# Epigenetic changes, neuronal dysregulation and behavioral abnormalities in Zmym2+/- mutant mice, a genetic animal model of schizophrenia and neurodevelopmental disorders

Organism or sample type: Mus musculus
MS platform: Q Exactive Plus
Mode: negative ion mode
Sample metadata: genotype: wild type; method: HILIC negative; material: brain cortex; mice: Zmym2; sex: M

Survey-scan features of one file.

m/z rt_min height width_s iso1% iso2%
568.270 4.71 8.6e5 6 - -
113.024 4.71 1.8e5 4 - -
101.024 4.72 4.3e5 2 - -
124.999 4.73 1.0e6 4 - -
333.060 4.73 8.9e5 6 11 3
99.009 4.73 5.2e5 2 - -
75.009 4.73 2.2e5 2 - -
522.284 4.73 1.3e5 5 - -
71.014 4.73 8.8e5 10 - -
97.988 4.73 4.2e5 4 - -
95.997 4.74 1.5e5 7 - -
76.970 4.75 9.5e5 5 - -
73.030 4.75 3.1e5 5 7 -
122.976 4.75 2.9e5 3 - -
142.999 4.76 1.0e6 5 - -
129.019 4.76 4.4e5 3 - -
101.024 4.76 4.1e5 4 - -
113.025 4.76 2.9e5 5 - -
174.800 4.76 1.7e5 8 - -
175.248 4.76 1.4e5 8 - -
134.000 4.76 1.3e5 19 - -
75.009 4.76 1.9e5 8 - -
99.009 4.77 5.3e5 3 5 -
85.030 4.77 2.6e5 15 - -
127.004 4.77 1.3e5 6 - -
174.017 4.78 2.6e5 9 - -
112.988 4.78 1.9e5 8 - -
124.999 4.79 9.0e5 2 - -
151.020 4.79 4.3e5 8 - -
142.999 4.80 8.6e5 1 - -
122.976 4.80 2.7e5 3 - -
108.020 4.80 1.4e6 8 - -
241.012 4.81 1.1e6 5 7 -
94.981 4.81 7.7e5 5 - -
129.019 4.81 3.3e5 2 - -
124.999 4.82 8.6e5 3 - -
173.958 4.82 5.0e5 4 - -
101.024 4.82 4.0e5 2 - -
76.970 4.83 1.1e6 2 - -
123.992 4.83 7.2e5 2 - -
246.982 4.83 3.3e5 28 - -
122.976 4.83 2.8e5 4 - -
325.042 4.83 2.1e5 6 13 -
204.971 4.83 2.0e5 28 - -
152.023 4.83 9.0e5 12 - -
236.004 4.84 4.6e5 11 - -
142.999 4.85 9.0e5 3 - -
95.997 4.85 1.3e5 12 - -
99.009 4.85 5.2e5 3 7 -
124.999 4.86 8.2e5 10 - -
97.988 4.86 3.2e5 5 - -
76.970 4.86 1.1e6 2 - -
101.024 4.86 3.6e5 3 - -
129.020 4.87 3.3e5 2 - -
124.988 4.88 2.4e5 3 - -
71.014 4.89 6.2e5 1 - -
135.030 4.89 8.1e5 2 - -
122.976 4.89 3.4e5 2 - -
143.992 4.89 1.6e5 12 - -
76.970 4.90 1.1e6 1 - -
410.988 4.90 1.5e5 23 - -
101.024 4.90 3.9e5 2 - -
328.985 4.90 2.1e5 26 12 -
99.009 4.91 1.1e6 2 - -
123.992 4.91 6.2e5 3 - -
173.958 4.91 4.3e5 9 - -
73.030 4.91 2.5e5 3 - -
75.009 4.91 1.5e5 2 - -
129.020 4.92 5.3e5 2 - -
130.088 4.92 2.3e5 3 - -
101.024 4.92 3.7e5 2 - -
128.035 4.92 2.0e5 2 - -
146.046 4.93 7.2e5 1 - -
146.966 4.93 7.2e5 5 - -
122.976 4.93 2.4e5 1 - -
231.135 4.93 1.5e5 6 14 -
154.999 4.93 4.0e5 9 - -
123.992 4.94 5.8e5 6 - -
129.020 4.94 6.4e5 2 - -
168.028 4.95 3.7e5 2 - -
122.976 4.95 2.8e5 3 - -
75.009 4.95 1.3e5 2 - -
71.014 4.95 8.4e5 4 - -
73.030 4.95 2.4e5 2 - -
257.987 4.95 7.9e5 7 - -
146.966 4.95 7.2e5 4 - -
135.030 4.95 7.2e5 3 - -
174.013 4.95 7.0e5 6 - -
76.970 4.96 1.1e6 3 - -
94.981 4.96 8.6e5 15 - -
108.996 4.96 2.9e5 38 - -
132.030 4.96 2.8e5 1 - -
130.088 4.97 2.3e5 2 - -
124.988 4.98 4.7e5 8 7 -
76.970 4.99 1.0e6 2 - -
88.040 4.99 7.2e5 2 - -
75.009 4.99 1.4e5 2 - -
129.039 4.99 2.7e5 1 - -
99.009 4.99 1.4e6 8 5 -
135.030 4.99 7.5e5 7 - -
129.020 4.99 7.3e5 3 - -
73.030 5.00 2.7e5 3 - -
332.035 5.00 1.3e5 4 - -
76.970 5.00 9.8e5 2 - -
71.014 5.00 9.5e5 3 - -
115.004 5.00 6.4e5 2 - -
250.031 5.01 8.3e5 6 - -
231.024 5.02 7.8e5 3 5 -
101.024 5.02 5.8e5 3 5 -
89.024 5.02 1.5e6 9 - -
76.970 5.02 1.1e6 2 - -
123.992 5.02 5.4e5 2 - -
129.039 5.03 1.3e6 2 - -
124.999 5.03 5.5e5 10 - -
550.062 5.03 2.5e5 4 - -
128.030 5.04 1.6e5 2 - -
217.008 5.04 1.5e5 3 - -
114.020 5.05 1.4e6 2 - -
101.024 5.05 7.4e5 6 - -
129.020 5.05 7.0e5 2 7 -
359.046 5.05 1.2e6 6 - -
169.031 5.05 3.8e5 8 - -
528.081 5.05 3.2e5 5 - -
130.041 5.06 2.7e5 2 - -
244.014 5.06 1.8e5 8 - -
129.020 5.06 8.6e5 1 - -
129.033 5.06 2.5e5 6 - -
360.049 5.06 1.8e5 7 - -
132.024 5.07 3.4e5 4 - -
514.065 5.07 2.8e5 6 - -
705.085 5.07 1.5e5 5 - -
147.043 5.08 7.6e5 5 - -
228.049 5.08 1.7e5 5 - -
129.020 5.08 9.3e5 4 - -
302.069 5.08 5.8e5 6 - -
100.040 5.08 4.1e5 6 - -
122.976 5.08 3.7e5 13 - -
103.053 5.08 2.8e5 5 - -
74.025 5.08 1.4e5 8 - -
82.030 5.09 1.4e5 5 - -
146.051 5.10 7.6e5 6 - -
85.030 5.10 5.1e5 7 - -
73.118 5.10 1.3e5 4 - -
323.048 5.10 1.5e6 6 11 -
99.009 5.10 5.6e5 1 - -
536.046 5.10 2.4e5 7 - -
331.047 5.10 1.9e5 3 - -
89.037 5.11 2.4e5 6 - -
84.046 5.11 1.8e5 5 - -
148.053 5.11 1.7e5 5 - -
70.030 5.11 1.4e5 6 - -
133.028 5.11 4.9e5 6 - -
345.030 5.12 9.4e5 8 - -
123.992 5.12 4.8e5 6 - -
90.045 5.12 3.7e5 4 - -
500.049 5.12 2.5e5 5 - -
146.028 5.12 1.5e5 6 - -
134.035 5.13 1.1e6 6 - -
76.970 5.13 7.1e5 2 - -
72.009 5.13 3.5e5 5 - -
522.031 5.13 1.7e5 7 - -
117.008 5.13 1.4e5 5 - -
116.007 5.14 7.1e5 6 - -
99.009 5.14 4.8e5 2 - -
73.030 5.14 3.0e5 10 - -
154.012 5.14 1.0e6 6 - -
76.970 5.15 8.6e5 1 - -
331.014 5.15 6.9e5 4 12 -
309.032 5.15 6.5e5 4 10 -
486.034 5.15 1.9e5 3 - -
229.999 5.15 1.3e5 5 - -
508.016 5.16 1.4e5 3 - -
132.038 5.16 1.9e5 2 - -
94.981 5.17 8.6e5 1 - -
236.016 5.17 4.8e5 4 - -
98.972 5.17 2.8e5 2 - -
487.101 5.17 2.0e5 5 14 -
131.083 5.17 1.7e5 10 - -
130.087 5.18 2.5e5 14 - -
94.981 5.18 7.0e5 1 - -
99.009 5.19 7.3e5 6 5 -
217.008 5.19 5.3e5 2 5 -
96.976 5.19 3.6e5 2 - -
428.027 5.19 2.3e5 4 - -
231.024 5.19 1.9e5 2 - -
108.996 5.19 3.5e5 12 - -
73.030 5.19 2.5e5 5 - -
90.986 5.19 1.5e5 8 - -
174.013 5.20 3.2e5 2 22 -
129.020 5.20 3.3e5 3 - -
99.006 5.20 1.7e5 11 - -
96.976 5.21 4.8e5 2 - -
174.013 5.21 3.4e5 31 - -
122.976 5.22 2.9e5 2 - -
97.988 5.22 2.0e5 2 - -
142.051 5.22 1.6e5 5 - -
146.966 5.23 7.7e5 3 - -
124.988 5.23 2.1e5 7 - -
160.062 5.23 1.0e6 4 7 -
182.044 5.23 2.3e5 4 9 -
